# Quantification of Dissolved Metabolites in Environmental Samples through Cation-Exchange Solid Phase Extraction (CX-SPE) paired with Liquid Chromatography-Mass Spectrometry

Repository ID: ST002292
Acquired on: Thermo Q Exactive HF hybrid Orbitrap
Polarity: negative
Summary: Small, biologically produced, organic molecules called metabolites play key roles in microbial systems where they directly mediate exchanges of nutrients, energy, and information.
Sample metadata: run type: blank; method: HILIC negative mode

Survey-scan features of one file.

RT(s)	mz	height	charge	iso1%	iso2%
167	328.156	4.1e4	-	-	-
168	562.874	4.5e4	-	-	-
168	212.019	7.6e4	-	-	-
168	208.043	4.0e4	-	-	-
169	167.053	1.2e5	-	-	-
169	348.870	1.2e5	-	-	-
169	225.796	1.1e5	-	-	-
169	292.802	1.0e5	-	-	-
169	173.828	1.0e5	-	-	-
169	305.764	8.9e4	-	-	-
169	437.803	8.7e4	-	-	-
169	204.935	6.1e4	-	-	-
169	155.035	5.6e4	-	-	-
169	146.908	5.1e4	-	-	-
169	117.931	4.9e4	-	-	-
169	176.919	4.5e4	-	-	-
169	151.039	4.1e4	-	-	-
169	178.917	4.0e4	-	-	-
169	215.068	4.0e4	-	-	-
169	139.937	3.9e4	-	-	-
169	148.070	3.6e4	-	-	-
169	277.145	3.5e4	-	-	-
170	207.865	2.5e5	-	-	-
170	426.839	2.1e5	-	-	-
170	346.872	1.9e5	-	-	-
170	216.830	1.8e5	-	-	-
170	223.798	1.8e5	-	-	-
170	127.896	1.3e5	-	-	-
170	105.935	1.3e5	-	-	-
170	221.801	1.3e5	-	-	-
170	132.928	1.3e5	-	-	-
170	294.800	1.3e5	-	-	-
170	303.766	1.1e5	-	-	-
170	115.932	8.7e4	-	-	-
170	107.933	7.7e4	-	-	-
170	435.805	6.7e4	-	-	-
170	296.798	5.6e4	-	-	-
170	138.859	4.3e4	-	-	-
170	147.056	3.8e4	-	-	-
171	428.837	1.6e5	-	-	-
171	301.768	6.3e4	-	-	-
171	138.030	5.9e4	-	-	-
171	196.972	4.5e4	-	-	-
171	66.017	4.0e4	-	-	-
171	149.054	3.8e4	-	-	-
171	439.801	3.7e4	-	-	-
172	430.836	4.7e4	-	-	-
173	61.116	1.4e5	-	-	-
173	61.003	1.4e5	-	-	-
174	176.082	4.8e4	-	-	-
174	300.980	4.0e4	-	-	-
175	113.023	3.8e4	-	-	-
176	66.009	2.6e5	-	-	-
176	108.019	1.9e5	-	-	-
176	93.008	1.7e5	-	-	-
176	149.046	1.5e5	-	-	-
176	125.035	1.4e5	-	-	-
176	69.008	1.4e5	-	-	-
176	100.039	1.2e5	-	-	-
176	135.056	1.1e5	-	-	-
176	104.024	9.8e4	-	-	-
176	179.057	8.9e4	-	-	-
176	84.019	8.1e4	-	-	-
176	95.060	8.1e4	-	-	-
176	98.035	7.4e4	-	-	-
176	199.073	7.2e4	-	-	-
176	135.030	7.2e4	-	-	-
176	84.044	7.0e4	-	-	-
176	121.059	5.5e4	-	-	-
176	157.011	5.1e4	-	-	-
176	220.084	5.1e4	-	-	-
176	187.073	4.8e4	-	-	-
176	137.071	4.7e4	-	-	-
176	229.084	4.5e4	-	-	-
176	151.051	4.5e4	-	-	-
176	178.073	4.3e4	-	-	-
176	199.062	4.0e4	-	-	-
177	123.067	1.4e5	-	-	-
177	178.062	4.9e4	-	-	-
177	88.039	4.7e4	-	-	-
177	176.057	4.6e4	-	-	-
177	112.051	3.8e4	-	-	-
178	61.017	1.9e5	-	-	-
178	227.101	5.4e4	-	-	-
178	117.055	5.3e4	-	-	-
178	127.039	4.4e4	-	-	-
180	562.875	4.6e4	-	-	-
180	115.050	4.4e4	-	-	-
180	178.054	3.5e4	-	-	-
181	133.991	1.1e5	-	-	-
182	379.139	3.8e4	-	-	-
184	61.116	1.4e5	-	-	-
184	251.114	5.0e4	-	-	-
184	328.156	3.9e4	-	-	-
185	135.067	1.5e5	-	-	-
185	198.078	1.5e5	-	-	-
185	235.122	1.1e5	-	-	-
185	202.073	1.1e5	-	-	-
185	337.331	1.1e5	-	-	-
185	160.051	1.0e5	-	-	-
185	230.105	6.4e4	-	-	-
185	199.073	6.0e4	-	-	-
185	227.105	6.0e4	-	-	-
185	229.084	4.6e4	-	-	-
185	197.083	4.1e4	-	-	-
185	108.044	3.7e4	-	-	-
186	115.075	2.0e5	-	-	-
186	560.876	8.0e4	-	-	-
186	471.944	4.8e4	-	-	-
186	205.073	4.3e4	-	-	-
186	108.995	4.1e4	-	-	-
186	183.004	4.1e4	-	-	-
186	248.080	3.6e4	-	-	-
186	82.960	3.6e4	-	-	-
186	252.100	3.5e4	-	-	-
187	212.016	7.5e4	-	-	-
187	135.035	3.8e4	-	-	-
187	115.014	3.5e4	-	-	-
188	115.050	3.6e4	-	-	-
189	237.090	5.5e4	-	-	-
189	201.089	4.8e4	-	-	-
189	94.004	4.7e4	-	-	-
190	128.054	9.2e4	-	-	-
190	135.019	3.8e4	-	-	-
191	130.057	5.4e4	-	-	-
191	421.169	4.0e4	-	-	-
192	61.001	2.5e5	-	-	-
192	141.001	1.5e5	-	-	-
192	169.053	8.7e4	-	-	-
193	79.956	1.7e5	-	-	-
193	134.972	3.6e4	-	-	-
196	134.059	7.0e4	-	-	-
196	176.082	5.1e4	-	-	-
196	215.093	4.3e4	-	-	-
197	67.029	1.9e5	-	-	-
197	161.083	1.6e5	-	-	-
197	123.067	1.6e5	-	-	-
197	104.024	1.2e5	-	-	-
197	93.045	8.4e4	-	-	-
197	135.030	8.1e4	-	-	-
197	149.083	5.7e4	-	-	-
197	151.051	5.0e4	-	-	-
197	178.054	4.1e4	-	-	-
197	159.030	4.0e4	-	-	-
197	149.071	3.5e4	-	-	-
198	61.017	2.0e5	-	-	-
198	136.991	1.2e5	-	-	-
198	61.036	7.8e4	-	-	-
198	127.039	5.1e4	-	-	-
199	61.001	2.5e5	-	-	-
199	379.138	3.7e4	-	-	-
199	144.975	3.7e4	-	-	-
200	99.044	5.4e4	-	-	-
200	168.030	4.5e4	-	-	-
200	229.084	4.2e4	-	-	-
200	255.100	4.0e4	-	-	-
200	139.937	3.8e4	-	-	-
201	96.984	2.0e5	-	-	-
202	212.131	7.1e4	-	-	-
202	128.941	5.6e4	-	-	-
202	328.156	3.6e4	-	-	-
203	61.116	1.6e5	-	-	-
203	170.082	3.5e4	-	-	-
204	212.019	6.7e4	-	-	-
204	300.980	6.5e4	-	-	-
204	227.105	5.8e4	-	-	-
204	242.105	5.3e4	-	-	-
204	199.074	5.2e4	-	-	-
204	111.044	4.6e4	-	-	-
204	172.142	4.1e4	-	-	-
204	230.105	3.9e4	-	-	-
204	178.062	3.5e4	-	-	-
205	125.071	3.6e4	-	-	-
207	167.053	1.1e5	-	-	-
207	201.023	6.2e4	-	-	-
209	61.037	4.0e4	-	-	-
212	138.066	2.4e5	-	-	-
212	160.062	1.1e5	-	-	-
212	260.130	4.0e4	-	-	-
213	146.072	2.8e5	-	-	-
213	99.019	2.7e5	-	-	-
213	173.083	2.7e5	-	-	-
213	162.067	2.6e5	-	-	-
213	89.013	2.5e5	-	-	-
213	189.078	2.5e5	-	-	-
213	198.078	2.3e5	-	-	-
213	119.060	2.1e5	-	-	-
213	108.019	2.1e5	-	-	-
213	134.071	2.0e5	-	-	-
213	185.083	2.0e5	-	-	-
213	121.040	2.0e5	-	-	-
213	161.083	1.9e5	-	-	-
213	162.078	1.9e5	-	-	-
213	173.046	1.9e5	-	-	-
213	225.089	1.8e5	-	-	-
213	184.062	1.7e5	-	-	-
213	216.089	1.6e5	-	-	-
213	123.067	1.6e5	-	-	-
213	183.067	1.6e5	-	-	-
213	190.073	1.6e5	-	-	-
